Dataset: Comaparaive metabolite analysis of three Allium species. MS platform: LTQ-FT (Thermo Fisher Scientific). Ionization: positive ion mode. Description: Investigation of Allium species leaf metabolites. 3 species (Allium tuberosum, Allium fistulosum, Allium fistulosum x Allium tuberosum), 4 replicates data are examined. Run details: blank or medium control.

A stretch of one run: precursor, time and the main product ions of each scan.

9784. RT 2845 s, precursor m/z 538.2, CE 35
281.3:28 282.3:13 283.1:39 383.4:12 441.3:9 452.1:9 455.8:12 464.1:9 469.8:25 476.7:10 481.1:18 491.3:12 492.2:12 494.3:12 496.8:23 500.9:9 502.0:68 504.8:9 506.0:12 507.2:22 509.4:12 510.3:13 519.5:47 520.5:86 521.2:100 522.1:59 529.3:18 538.1:12

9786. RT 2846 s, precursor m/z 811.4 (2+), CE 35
308.1:3 666.1:12 667.0:2 680.1:52 681.1:12 722.7:10 723.6:3 727.7:3 736.6:100 737.5:17 788.2:20 789.1:5 793.1:6 794.1:4 801.7:7 994.5:3 1065.5:7 1066.5:5 1164.6:16 1165.6:12 1166.7:4 1221.6:6 1222.5:5 1223.7:2

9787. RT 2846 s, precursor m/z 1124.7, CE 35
863.5:2 994.6:5 995.6:6 1037.8:3 1038.8:3 1065.6:61 1066.6:100 1067.7:5 1095.6:3 1096.6:4 1105.7:15 1106.7:25

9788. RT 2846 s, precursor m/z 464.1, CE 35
179.1:5 192.3:5 193.0:34 194.0:37 195.1:100 196.1:4 207.3:7 208.3:31 209.1:79 210.1:10 211.0:16 213.1:3 225.0:3 225.9:6 227.1:7 233.3:4 235.3:2 236.0:3 250.1:2 251.5:4 270.4:2 280.5:3 418.5:3 427.7:3 435.3:4 445.4:16 446.5:8 454.6:3

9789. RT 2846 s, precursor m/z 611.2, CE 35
174.1:2 195.2:14 196.2:5 236.1:7 237.1:4 365.3:6 366.3:13 367.2:3 368.1:5 369.3:8 380.3:3 397.3:41 398.3:100 399.3:12 436.2:7 437.2:15 448.3:40 449.2:93 450.2:14 577.7:2 578.3:31 579.3:6 592.3:2 593.3:4

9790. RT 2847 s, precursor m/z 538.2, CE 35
195.2:12 267.3:15 268.6:18 269.3:11 281.2:17 282.3:21 283.1:26 297.3:12 312.1:12 319.1:15 321.4:18 326.5:13 424.2:15 435.7:13 470.1:12 481.2:17 494.2:23 497.1:18 501.9:35 509.1:19 510.3:24 519.3:67 520.3:79 521.2:100 522.3:39 529.0:12 529.8:21 537.9:13

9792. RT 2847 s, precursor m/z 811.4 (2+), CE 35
308.2:5 456.3:4 538.2:4 626.4:3 666.1:22 667.1:4 671.5:4 679.8:51 680.5:54 681.5:3 722.7:21 723.7:4 728.1:10 736.3:98 737.1:100 788.1:33 789.0:6 793.2:16 794.1:6 801.7:8 994.5:7 1065.4:13 1066.5:10 1164.6:26 1165.5:19 1166.6:5 1221.6:13 1222.6:6

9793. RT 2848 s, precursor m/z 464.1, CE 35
178.0:2 179.1:4 192.1:6 193.1:26 194.1:29 195.0:100 196.1:9 207.0:11 208.2:27 209.0:75 210.1:9 211.1:12 212.2:3 213.0:5 225.1:2 226.2:5 227.1:11 235.6:3 249.8:5 337.3:2 420.8:3 427.7:4 432.6:2 445.3:9 446.4:17

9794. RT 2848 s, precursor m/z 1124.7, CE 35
994.6:5 995.6:7 1037.7:2 1038.7:3 1065.6:59 1066.6:100 1067.6:8 1095.7:2 1096.6:2 1105.6:13 1106.7:24 1107.7:3

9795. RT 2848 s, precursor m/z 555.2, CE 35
251.1:21 396.2:22 407.3:50 427.8:20 445.6:17 452.4:25 453.4:18 459.1:17 472.9:27 474.7:30 482.8:23 491.2:36 509.7:19 519.0:21 520.0:18 526.1:24 528.9:46 530.0:46 531.2:19 534.4:54 536.3:58 537.2:64 538.3:100 539.2:24 539.9:26 542.7:69 543.6:24 548.5:86

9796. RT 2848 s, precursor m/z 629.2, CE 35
207.2:28 220.7:11 223.0:31 240.4:10 267.1:38 355.1:17 356.2:45 368.2:13 371.1:86 372.0:100 414.5:11 415.4:17 429.9:12 446.0:26 523.9:14 553.8:13 575.6:20 583.3:18 584.0:10 591.3:12 592.4:10 593.8:58 598.2:15 599.9:23 610.5:69 611.5:94 612.8:12 613.5:10

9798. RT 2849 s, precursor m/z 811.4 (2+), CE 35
308.2:2 665.8:8 666.5:8 680.1:46 681.1:9 722.6:13 727.7:3 736.6:100 737.5:15 788.1:16 789.0:4 793.5:6 794.1:4 801.7:8 994.6:4 1065.5:8 1066.5:5 1164.6:13 1165.5:10 1166.6:3 1221.6:5 1222.5:3

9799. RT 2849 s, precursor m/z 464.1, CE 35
179.0:8 191.2:2 192.0:5 193.0:28 194.0:38 195.1:91 196.1:4 207.2:15 208.1:25 209.0:100 210.0:11 211.0:14 212.2:4 213.0:4 225.8:4 227.0:11 318.3:2 390.0:3 431.2:2 433.4:4 436.4:3 445.4:15 446.4:13 454.2:4 454.8:3 455.9:2

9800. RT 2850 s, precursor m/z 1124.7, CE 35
994.6:3 995.6:6 1038.7:3 1065.7:32 1066.7:100 1067.6:6 1096.8:4 1105.6:6 1106.7:24

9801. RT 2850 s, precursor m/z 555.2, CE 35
407.2:16 426.7:18 427.3:34 450.2:15 452.0:35 457.7:49 474.5:20 482.9:20 496.1:15 499.6:26 505.2:27 509.2:17 520.6:19 526.4:15 527.5:24 528.9:16 530.2:22 531.4:16 532.3:15 532.9:16 534.7:34 536.3:40 537.3:57 538.4:100 539.6:20 542.7:76 543.3:35 548.5:76

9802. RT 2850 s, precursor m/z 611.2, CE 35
174.2:2 195.1:12 196.2:6 236.3:5 237.3:3 337.2:3 365.2:6 366.3:10 367.2:4 368.2:6 369.2:13 397.2:44 398.3:100 399.3:15 414.3:2 435.3:2 436.4:6 437.3:14 438.3:2 448.2:38 449.2:98 450.3:17 578.3:34 579.4:8 592.3:2 593.2:5

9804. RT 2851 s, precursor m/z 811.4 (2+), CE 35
308.2:3 456.3:2 666.1:12 667.0:3 679.9:26 680.5:24 681.5:3 722.3:7 723.1:5 727.6:3 736.6:100 737.5:14 787.8:10 788.7:12 793.2:7 794.0:5 801.8:5 994.4:4 1065.5:7 1066.5:4 1164.6:15 1165.6:10 1166.5:3 1221.6:7 1222.5:4

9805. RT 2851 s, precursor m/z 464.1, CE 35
179.1:3 192.1:8 193.0:35 194.0:37 195.0:100 196.1:10 197.1:2 207.1:9 208.3:40 209.1:66 210.1:12 211.0:18 212.4:2 213.1:3 226.9:7 235.0:4 351.3:2 373.5:3 427.6:2 445.4:18 446.4:15 464.1:2

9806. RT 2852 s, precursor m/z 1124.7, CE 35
994.7:3 995.6:7 1038.7:3 1065.7:38 1066.6:100 1067.7:6 1096.7:3 1105.7:10 1106.7:24

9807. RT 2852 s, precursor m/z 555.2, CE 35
407.3:27 419.2:16 427.7:13 458.2:14 461.2:21 462.1:14 468.5:17 473.8:13 474.5:23 482.1:22 490.7:18 498.8:15 500.0:10 503.9:11 522.5:12 523.3:23 526.2:23 529.1:10 534.4:27 535.1:16 536.6:36 537.4:47 538.4:63 539.4:32 540.3:11 542.9:73 548.4:100 549.3:12

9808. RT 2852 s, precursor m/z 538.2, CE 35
267.2:15 269.1:15 281.4:36 282.5:20 283.3:29 326.2:16 379.3:10 407.4:20 410.8:14 425.2:13 449.3:10 470.1:12 474.6:11 478.3:11 481.3:21 494.6:10 499.0:21 501.7:34 503.1:11 507.2:13 509.3:10 510.3:34 519.4:47 520.6:100 521.3:74 522.3:15 529.4:26 538.5:14

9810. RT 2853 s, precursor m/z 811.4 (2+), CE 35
665.8:6 666.5:6 679.9:28 680.5:25 722.4:7 723.1:7 727.8:4 736.6:100 737.5:19 787.8:10 788.7:12 793.2:7 794.1:5 801.7:7 994.4:3 995.5:2 1065.5:9 1066.6:4 1164.5:15 1165.6:9 1166.5:3 1221.5:7 1222.6:4

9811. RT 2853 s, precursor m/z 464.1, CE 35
179.1:2 192.0:3 193.0:35 194.0:39 195.0:100 196.1:6 197.2:2 207.2:11 208.2:36 209.1:81 210.1:14 211.1:17 212.9:5 215.4:2 226.7:5 227.3:3 235.5:3 279.4:3 337.3:2 445.3:13 446.3:8 454.4:7 455.4:9

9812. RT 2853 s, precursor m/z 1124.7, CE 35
863.6:2 864.6:2 994.7:5 995.6:6 1037.7:2 1038.6:4 1065.6:60 1066.6:100 1067.6:8 1095.6:2 1096.7:4 1105.6:13 1106.6:25

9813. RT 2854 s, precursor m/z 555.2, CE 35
407.2:23 426.9:25 428.1:15 443.8:12 451.3:18 462.0:17 466.8:23 468.9:27 473.0:14 483.5:12 490.9:16 499.0:26 510.8:17 512.2:22 520.1:18 522.9:20 529.9:19 530.9:33 534.5:63 535.5:20 536.6:58 537.6:51 538.4:86 539.7:14 542.7:50 543.4:38 546.8:12 548.5:100

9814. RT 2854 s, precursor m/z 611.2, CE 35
195.0:15 196.1:6 236.1:6 237.2:6 337.2:2 365.3:6 366.2:11 367.2:2 368.1:5 369.2:8 381.2:2 397.2:43 398.2:96 399.3:14 436.2:6 437.2:11 448.2:42 449.2:100 450.2:15 561.3:2 578.3:35 579.4:5 592.3:4 593.2:5

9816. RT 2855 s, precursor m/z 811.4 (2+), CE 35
308.2:2 538.2:2 666.0:12 666.8:3 679.8:26 680.5:28 681.4:2 722.4:8 723.1:6 728.1:4 736.6:100 737.5:20 780.3:2 787.8:9 788.5:12 789.4:3 793.1:8 794.1:3 801.7:6 994.5:4 1065.5:6 1066.5:6 1164.5:16 1165.6:9 1166.6:3 1221.5:6 1222.6:4

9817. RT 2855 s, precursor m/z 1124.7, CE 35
864.5:2 994.6:3 995.7:7 1038.6:4 1062.7:2 1065.8:36 1066.6:100 1067.8:7 1096.7:4 1105.9:7 1106.7:26

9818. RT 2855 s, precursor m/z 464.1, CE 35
178.2:3 179.1:3 192.1:4 193.1:30 194.0:34 195.1:100 196.1:7 207.1:11 208.0:31 209.0:92 210.0:10 211.1:16 212.0:4 213.0:7 225.3:2 226.4:4 227.1:5 236.2:3 353.3:3 403.2:3 417.2:4 418.5:3 427.4:3 445.3:20 446.4:15 449.2:3 454.5:5 463.8:3

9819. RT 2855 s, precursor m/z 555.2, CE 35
240.3:17 251.1:13 340.2:13 397.2:15 407.1:28 421.5:17 452.6:20 454.9:17 458.0:25 461.6:14 466.7:17 468.4:19 482.4:14 483.7:15 505.4:40 509.7:17 519.4:19 520.6:17 526.2:20 529.1:28 534.4:54 536.4:31 537.2:34 538.2:100 539.7:15 542.7:75 543.6:16 548.5:98
